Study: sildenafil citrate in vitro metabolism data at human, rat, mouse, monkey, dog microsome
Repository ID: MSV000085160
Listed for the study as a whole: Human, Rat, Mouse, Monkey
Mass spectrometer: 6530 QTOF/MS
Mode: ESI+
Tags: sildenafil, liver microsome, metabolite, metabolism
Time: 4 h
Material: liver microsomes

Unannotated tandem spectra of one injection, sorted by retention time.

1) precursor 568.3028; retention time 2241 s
100.0482 100
101.0497 4
104.1047 4
119.0813 3
123.0848 3
127.0757 2
143.0732 3
147.1135 3
151.0690 3
173.0641 4
185.1343 3
234.1958 3
261.1224 3
287.1422 3
293.9576 2
311.2869 3
419.3163 2
450.1325 2

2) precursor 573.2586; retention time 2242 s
109.1023 2
115.0743 1
125.9538 1
137.0550 1
187.1245 1
271.1180 4
307.1995 1
325.1249 6
343.1379 31
344.1434 8
413.1824 1
429.2093 1
457.2247 1
485.2026 3
501.2360 12
502.2410 2
535.4138 2
573.2560 100

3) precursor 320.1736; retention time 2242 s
100.0483 100
101.0488 31
109.1046 34
115.0192 27
124.9949 36
125.0580 21
132.9956 34
135.0259 29
137.0438 21
139.0116 24
142.9108 21
149.0260 57
158.1117 23
165.0256 27
173.9561 24
184.0870 19
189.0410 19
265.0899 26

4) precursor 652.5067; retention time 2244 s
133.0865 3
309.2816 100
310.2838 22
311.2968 33
312.3031 7

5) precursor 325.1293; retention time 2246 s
108.9653 40
110.9749 45
111.9043 44
116.8720 52
125.0308 35
126.8780 35
127.8747 95
128.8690 52
133.0613 52
139.9183 56
144.9521 35
154.8741 42
159.0361 36
162.9570 36
162.9889 39
170.8716 49
171.8687 100
291.1263 36

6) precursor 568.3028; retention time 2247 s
100.0482 100
101.0509 10
105.0710 2
109.1007 3
119.0822 2
121.9895 2
123.0411 5
127.0820 2
133.0870 3
141.0227 2
143.0720 4
161.1320 2
207.1120 2
215.1007 4
287.1477 4
321.2156 2
325.1317 3
411.1924 2

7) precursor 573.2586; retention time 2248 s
110.1070 2
165.0526 2
181.1066 2
183.9662 2
241.0739 2
244.1319 2
253.1094 2
271.1163 6
325.1339 3
343.1406 25
344.1415 9
345.1494 2
476.3484 2
485.1993 3
501.2353 15
502.2408 2
535.4095 3
573.2587 100

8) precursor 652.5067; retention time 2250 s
109.1015 3
121.1033 3
133.0915 4
309.2820 100
310.2853 22
311.2968 36
312.2990 4

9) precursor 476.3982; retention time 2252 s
107.0856 8
109.1024 15
123.0811 5
123.1136 7
125.1012 7
137.1308 6
175.1493 5
179.1409 9
198.9483 6
221.0852 5
251.1765 5
291.0414 6
307.0791 5
309.2807 100
310.2856 36
333.1449 6
335.0832 5
378.1649 5

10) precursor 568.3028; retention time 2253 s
100.0483 100
101.0538 15
119.0882 4
127.0773 5
143.0716 4
152.0246 3
183.1182 3
207.1142 3
221.1259 2
234.0445 2
241.0622 3
268.9464 2
303.1769 2
317.2065 2
320.0932 2
323.2198 3
326.1339 2
459.1753 3

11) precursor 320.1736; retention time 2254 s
100.0475 100
101.0264 54
101.0480 31
110.0167 40
114.9078 34
115.9576 24
132.9405 22
134.0697 22
149.0229 22
163.8380 21
168.0896 24
177.9804 19
182.9018 24
198.9261 18
215.0399 21
215.8727 37
219.1241 26
288.8718 20

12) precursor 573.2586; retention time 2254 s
133.0654 3
145.9874 2
185.1158 2
188.1485 2
221.1294 2
231.0350 1
250.9606 2
271.1128 9
337.1869 2
343.1401 36
344.1407 8
430.1946 4
433.6613 1
445.0852 1
501.2332 21
502.2407 4
535.3988 2
573.2578 100

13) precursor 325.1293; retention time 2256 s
104.1099 49
112.9755 50
116.9690 49
123.0795 35
127.8759 100
127.9807 33
129.0229 66
130.0772 49
140.9062 70
150.9591 31
170.8665 40
171.8702 96
190.9711 88
196.9685 73
198.9116 41
199.1484 47
239.1308 56
241.0962 36

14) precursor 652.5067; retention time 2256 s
109.1011 4
121.1005 3
133.0861 6
149.0585 2
159.1098 3
309.2808 100
310.2850 26
311.2947 42
312.3038 8

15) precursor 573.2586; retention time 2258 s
109.0983 3
123.1203 2
130.0779 4
136.1191 3
138.0593 2
147.1156 3
149.0249 2
157.0996 2
200.0600 2
253.1078 3
271.1179 4
343.1390 33
344.1474 4
414.1718 3
429.2009 3
458.1959 2
501.2315 11
573.2589 100

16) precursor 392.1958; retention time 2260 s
100.0497 67
101.0554 30
109.0972 30
121.0277 33
121.0676 32
125.9804 36
146.0681 29
149.0238 100
151.1326 47
156.9602 52
160.8883 59
168.9450 32
171.1162 42
180.9532 31
185.0428 30
193.0457 35
203.0818 65
244.9101 43

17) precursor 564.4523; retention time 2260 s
104.1106 6
107.0837 10
109.1043 9
122.9454 5
123.0785 8
127.0724 6
133.0834 8
146.0174 5
155.0873 6
167.0509 6
193.0645 6
265.1009 7
284.1699 5
309.2819 100
310.2848 34
323.1822 12
389.2467 6
415.2610 5

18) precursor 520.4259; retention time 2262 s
109.1003 10
121.1036 3
123.1186 6
125.1255 6
143.9870 4
147.0810 3
148.1299 3
154.1367 6
157.1171 4
184.0771 8
249.1232 4
309.2809 100
310.2821 18
311.2929 8
335.1409 3
344.1331 3
364.1886 3
372.9606 4

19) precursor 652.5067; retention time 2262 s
121.1006 4
123.0777 4
123.1089 3
124.0819 3
133.0884 7
135.1125 2
137.0549 3
157.1150 2
167.1161 3
197.0488 2
217.8827 4
221.1363 4
266.1003 2
309.2834 100
310.2863 13
311.1269 3
311.2996 30
312.3013 5

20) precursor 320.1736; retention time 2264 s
100.0484 100
101.0422 39
105.9917 65
106.9907 18
107.0462 26
113.0467 27
118.9142 38
125.0635 29
138.9082 20
140.9471 34
141.0739 43
148.8512 36
173.1302 23
186.8837 42
189.0896 17
203.0997 23
214.8278 26
214.8728 17

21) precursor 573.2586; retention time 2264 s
102.0637 3
115.0741 3
141.0981 3
163.1507 8
183.1425 2
187.1096 3
191.9792 2
216.1416 2
325.1256 2
326.1737 5
335.7769 6
341.1237 3
343.1366 29
344.1275 2
412.8498 5
501.2295 14
502.2343 3
573.2535 100

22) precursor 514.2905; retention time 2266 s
100.0484 100
109.1026 39
147.1190 33
149.1323 41
195.0607 25
195.1217 35
205.1116 33
250.8199 26
254.9910 25
267.1692 20
275.9579 36
306.8869 30
312.9658 23
337.3264 20
349.2710 28
352.9178 36
379.1181 24
436.7498 23

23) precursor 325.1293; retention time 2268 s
114.9606 53
116.9795 68
120.9148 47
152.9501 49
156.0930 43
158.9518 45
169.0508 62
172.8557 52
193.8794 49
200.9232 51
202.9071 100
206.9132 62
209.8710 55
212.8800 82
220.9190 63
224.9191 46
228.8729 48
262.8992 44

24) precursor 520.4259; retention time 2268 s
109.0644 5
109.1015 5
123.0810 11
133.0964 15
134.1049 5
151.1098 9
159.1183 6
176.0098 7
184.0741 6
211.0624 6
211.1512 5
301.0367 4
309.2808 100
310.2804 18
328.9080 8
357.1889 7
379.1336 5
409.2281 4

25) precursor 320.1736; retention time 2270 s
100.0472 100
105.0695 29
112.9683 28
114.9884 22
125.0582 38
141.9536 20
142.9509 32
146.9689 35
150.9854 21
160.0486 34
162.8856 25
176.0893 27
182.9300 23
189.0181 25
190.9514 25
198.9323 43
202.9183 44
215.1078 37

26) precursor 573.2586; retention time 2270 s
132.0910 5
145.0944 6
160.1328 4
160.9815 4
183.0604 8
184.0878 5
253.1025 6
271.1168 6
301.8814 5
320.8590 5
343.1381 36
344.1566 9
349.1369 6
383.1250 5
413.0596 5
501.2281 6
504.2253 6
573.2545 100

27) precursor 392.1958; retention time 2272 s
100.0457 97
113.0298 55
122.9689 55
124.0831 36
131.0430 90
139.0079 49
149.0219 99
182.9585 72
186.9119 54
187.0534 38
202.9020 36
218.9398 33
219.9322 100
227.0841 37
244.9257 61
255.8252 26
287.8398 32
330.9413 34

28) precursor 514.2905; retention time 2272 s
109.1005 28
115.0713 42
117.0504 24
123.0524 28
137.0914 29
145.1029 34
154.9739 33
171.1350 100
173.0518 35
187.1481 26
217.0435 23
274.2246 35
305.0015 24
348.8147 34
349.2106 37
368.7945 26
396.8413 27
497.1833 39

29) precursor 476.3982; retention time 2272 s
109.1020 31
134.0899 17
145.0950 23
163.0590 21
207.0307 21
214.9125 17
219.8989 11
251.8802 12
269.0781 24
271.8992 11
280.8978 25
281.0529 25
284.9222 12
286.8870 12
308.8773 13
309.2839 100
310.2841 18
334.8164 10

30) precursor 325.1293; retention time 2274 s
102.0942 20
102.9609 19
109.0555 19
139.9149 35
144.9198 28
144.9987 19
150.0475 21
160.9118 23
165.0382 25
166.9218 36
176.9551 18
178.8914 26
184.8985 29
202.9131 100
220.9231 78
244.8755 32
262.8910 52
265.7960 26
